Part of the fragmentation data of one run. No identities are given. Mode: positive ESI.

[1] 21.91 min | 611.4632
133.129=34.5%; 177.120=43.5%; 221.151=26.5%; 265.184=37.0%; 285.241=49.9%; 309.302=29.2%; 327.302=14.9%; 329.233=61.6%; 353.347=12.6%; 415.380=100.0%; 416.341=17.6%; 523.461=37.8%; 567.458=41.1%; 568.564=11.5%

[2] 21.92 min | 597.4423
133.098=33.7%; 221.183=27.2%; 265.284=25.1%; 271.194=27.4%; 309.274=26.5%; 315.286=41.7%; 316.271=10.4%; 327.337=10.4%; 353.195=12.8%; 397.376=12.6%; 415.306=100.0%; 416.362=18.0%; 509.456=31.2%; 553.412=25.6%

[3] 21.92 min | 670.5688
283.356=63.1%; 371.419=2.2%; 415.373=3.2%; 459.360=1.3%; 633.534=3.7%; 634.788=2.3%; 635.594=1.4%; 650.706=1.3%; 651.550=3.0%; 653.435=100.0%; 654.499=34.1%; 668.617=1.3%

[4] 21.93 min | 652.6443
309.242=2.1%; 353.382=3.7%; 371.282=2.2%; 397.356=3.6%; 406.365=1.1%; 441.330=2.0%; 529.202=1.6%; 547.526=1.4%; 617.488=28.9%; 618.576=10.4%; 632.624=1.3%; 633.521=2.8%; 635.443=100.0%; 636.538=37.5%

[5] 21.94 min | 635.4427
177.202=4.4%; 221.213=4.3%; 265.331=33.7%; 309.324=18.2%; 353.345=20.3%; 371.349=13.9%; 397.322=19.4%; 441.277=9.8%; 485.403=4.9%; 529.405=6.9%; 547.507=6.9%; 591.619=5.7%; 617.521=100.0%; 618.616=25.2%

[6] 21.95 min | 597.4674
133.144=32.0%; 177.134=36.6%; 221.197=24.9%; 265.203=25.2%; 271.339=28.9%; 309.216=19.4%; 315.231=38.1%; 327.343=8.1%; 353.279=14.3%; 397.346=9.5%; 415.350=100.0%; 416.383=14.0%; 509.437=27.4%; 553.496=30.0%

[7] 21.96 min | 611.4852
133.160=32.0%; 177.183=40.1%; 221.283=20.9%; 255.313=24.2%; 265.149=32.2%; 285.300=44.3%; 309.266=20.5%; 327.254=12.9%; 329.225=56.8%; 353.353=14.0%; 415.297=100.0%; 416.287=14.9%; 523.469=33.2%; 567.501=28.0%

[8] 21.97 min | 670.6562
371.266=2.9%; 415.318=2.4%; 459.312=1.1%; 547.188=1.5%; 633.497=4.6%; 634.618=1.9%; 635.524=1.9%; 651.422=4.1%; 653.497=100.0%; 654.504=30.6%

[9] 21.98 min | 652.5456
309.309=2.5%; 353.393=3.7%; 371.190=2.3%; 397.344=3.4%; 406.472=1.2%; 441.421=1.7%; 547.476=2.0%; 617.448=22.4%; 618.494=10.1%; 632.695=1.7%; 633.493=3.4%; 635.499=100.0%; 636.557=32.7%; 650.602=1.4%

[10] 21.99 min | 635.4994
177.206=4.1%; 247.299=3.6%; 309.240=19.9%; 353.293=20.6%; 354.369=3.6%; 371.290=14.5%; 397.352=19.3%; 398.452=4.2%; 441.386=8.2%; 529.407=8.2%; 547.648=4.5%; 591.657=7.3%; 617.444=100.0%; 618.506=24.5%

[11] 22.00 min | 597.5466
133.154=27.9%; 177.160=30.3%; 221.178=21.9%; 265.190=27.8%; 271.243=31.8%; 309.233=23.9%; 315.280=45.7%; 327.290=9.0%; 353.226=14.6%; 371.401=7.8%; 415.279=100.0%; 416.256=13.4%; 509.460=32.8%; 553.441=27.4%

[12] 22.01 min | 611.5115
133.104=31.8%; 221.127=27.2%; 265.177=27.7%; 285.301=41.7%; 309.318=22.3%; 327.275=13.3%; 329.209=57.8%; 353.242=12.4%; 371.337=12.8%; 415.330=100.0%; 416.327=10.8%; 523.496=32.0%; 567.443=34.2%; 591.436=17.9%

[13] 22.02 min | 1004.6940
357.317=7.4%; 371.316=6.9%; 385.436=11.8%; 477.409=8.3%; 545.609=6.3%; 561.683=7.8%; 657.773=6.4%; 725.721=8.9%; 889.892=6.6%; 905.866=7.2%; 985.308=16.4%; 985.938=76.8%; 986.905=64.9%; 987.867=100.0%

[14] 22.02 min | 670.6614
283.281=68.8%; 368.454=1.9%; 371.364=2.8%; 415.378=3.5%; 459.360=1.6%; 633.429=7.7%; 634.483=4.4%; 635.495=2.8%; 643.452=2.5%; 651.614=6.6%; 652.863=13.3%; 653.464=100.0%; 654.424=34.3%; 668.587=2.1%

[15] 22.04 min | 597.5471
133.136=33.2%; 221.233=26.1%; 265.194=26.6%; 271.230=34.9%; 309.228=18.2%; 315.237=47.1%; 353.306=11.7%; 415.240=100.0%; 416.382=17.0%; 465.412=9.9%; 509.474=33.4%; 510.498=10.2%; 553.423=32.1%; 554.498=10.5%

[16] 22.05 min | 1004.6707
357.247=9.4%; 371.384=8.6%; 385.353=6.6%; 425.429=8.9%; 517.551=8.2%; 521.669=6.2%; 657.596=7.8%; 681.783=6.3%; 697.682=6.2%; 793.639=7.9%; 903.829=6.5%; 985.902=100.0%; 986.859=54.7%; 987.870=77.9%

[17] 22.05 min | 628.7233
177.141=1.9%; 265.195=1.9%; 309.282=1.8%; 329.224=3.0%; 415.318=4.8%; 523.503=2.2%; 591.456=7.6%; 592.475=3.0%; 593.533=2.1%; 609.402=12.6%; 610.665=7.4%; 611.535=100.0%; 612.534=30.6%; 613.613=4.5%

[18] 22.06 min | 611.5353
133.115=36.2%; 177.127=47.2%; 221.244=28.6%; 241.299=23.9%; 255.322=99.6%; 265.199=34.7%; 285.320=56.8%; 309.226=28.6%; 329.191=64.0%; 371.303=22.2%; 415.396=100.0%; 523.352=47.1%; 567.458=44.6%; 591.357=30.6%

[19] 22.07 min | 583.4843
133.146=7.2%; 177.157=8.4%; 221.157=4.3%; 227.269=100.0%; 257.263=7.0%; 265.173=5.6%; 301.222=9.7%; 309.364=5.6%; 357.331=4.2%; 389.204=4.8%; 415.330=22.3%; 495.419=10.0%; 539.436=8.0%; 565.324=3.3%

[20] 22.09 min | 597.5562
133.146=36.3%; 177.162=37.0%; 221.230=29.1%; 265.173=19.2%; 271.220=34.2%; 309.321=24.5%; 315.226=50.0%; 327.298=10.6%; 353.243=13.0%; 415.272=100.0%; 416.376=18.0%; 509.521=36.5%; 510.545=11.1%; 553.440=32.0%

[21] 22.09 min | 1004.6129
357.168=5.7%; 385.356=6.2%; 425.467=7.5%; 453.472=5.3%; 493.470=6.8%; 545.424=5.9%; 589.678=5.7%; 613.601=6.0%; 631.714=5.4%; 697.665=5.6%; 793.662=5.3%; 985.927=100.0%; 986.881=67.5%; 987.900=47.9%

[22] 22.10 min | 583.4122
177.131=11.8%; 221.147=11.2%; 227.186=100.0%; 228.238=13.2%; 257.293=16.4%; 265.316=8.7%; 301.277=18.3%; 309.224=8.1%; 371.290=4.6%; 389.347=5.1%; 415.344=30.7%; 433.314=4.8%; 495.357=15.6%; 539.468=14.4%

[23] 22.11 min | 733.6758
339.386=30.0%; 355.335=8.2%; 357.268=99.8%; 358.410=18.2%; 378.331=6.6%; 406.410=6.2%; 435.385=12.9%; 453.384=100.0%; 454.472=21.5%; 572.606=42.8%; 635.612=6.2%; 714.440=8.4%; 715.562=13.4%; 731.655=6.1%

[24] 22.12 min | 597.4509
133.096=32.0%; 177.212=34.2%; 221.118=23.4%; 265.141=23.8%; 271.245=36.4%; 309.277=24.4%; 315.259=51.3%; 353.269=16.9%; 397.335=10.2%; 415.320=100.0%; 416.337=14.7%; 509.477=39.0%; 510.477=9.4%; 553.424=27.6%

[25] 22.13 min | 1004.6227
357.344=8.1%; 385.388=5.5%; 399.469=5.0%; 425.445=6.9%; 521.554=5.3%; 613.634=6.0%; 657.596=5.6%; 681.807=6.3%; 725.627=5.4%; 835.542=5.1%; 903.992=6.1%; 985.924=100.0%; 986.944=62.5%; 987.916=27.2%

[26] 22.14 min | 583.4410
133.135=26.5%; 177.114=25.2%; 221.248=15.9%; 227.265=100.0%; 265.209=17.9%; 301.182=29.1%; 309.228=16.8%; 353.394=8.8%; 389.339=7.5%; 415.359=61.1%; 416.415=8.7%; 451.477=6.5%; 495.393=25.0%; 539.558=19.4%

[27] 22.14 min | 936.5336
357.329=3.9%; 371.452=3.6%; 425.445=4.1%; 453.516=4.1%; 547.595=3.5%; 589.591=5.1%; 615.624=4.4%; 629.631=4.0%; 657.607=4.0%; 837.869=5.7%; 916.863=3.7%; 917.564=25.9%; 918.607=17.0%; 919.780=100.0%

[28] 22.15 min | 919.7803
397.365=37.1%; 477.375=18.6%; 521.453=19.9%; 561.642=21.8%; 571.312=34.5%; 587.640=28.8%; 639.585=23.6%; 799.574=100.0%; 800.577=45.4%; 813.465=75.0%; 814.628=40.0%; 821.937=54.8%; 837.852=29.8%; 899.681=49.8%

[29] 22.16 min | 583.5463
177.170=36.8%; 221.145=25.9%; 227.225=100.0%; 257.237=38.7%; 265.241=26.9%; 301.262=51.8%; 302.287=10.9%; 309.301=24.0%; 327.360=11.8%; 353.369=19.8%; 415.346=81.4%; 416.389=15.1%; 495.430=32.4%; 539.484=33.1%

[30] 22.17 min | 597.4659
177.184=37.1%; 221.168=22.2%; 265.232=28.5%; 271.238=36.3%; 309.226=26.7%; 315.237=54.5%; 327.389=14.4%; 353.334=13.9%; 415.372=100.0%; 416.407=21.7%; 465.479=11.5%; 509.388=32.5%; 510.523=11.5%; 553.511=26.1%

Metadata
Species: Natrarchaeobius haloalkaliphilus
Mass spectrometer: LTQ XL
This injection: setting: hypersaline lake isolate; material: archaeal biomass lipid extract
Title: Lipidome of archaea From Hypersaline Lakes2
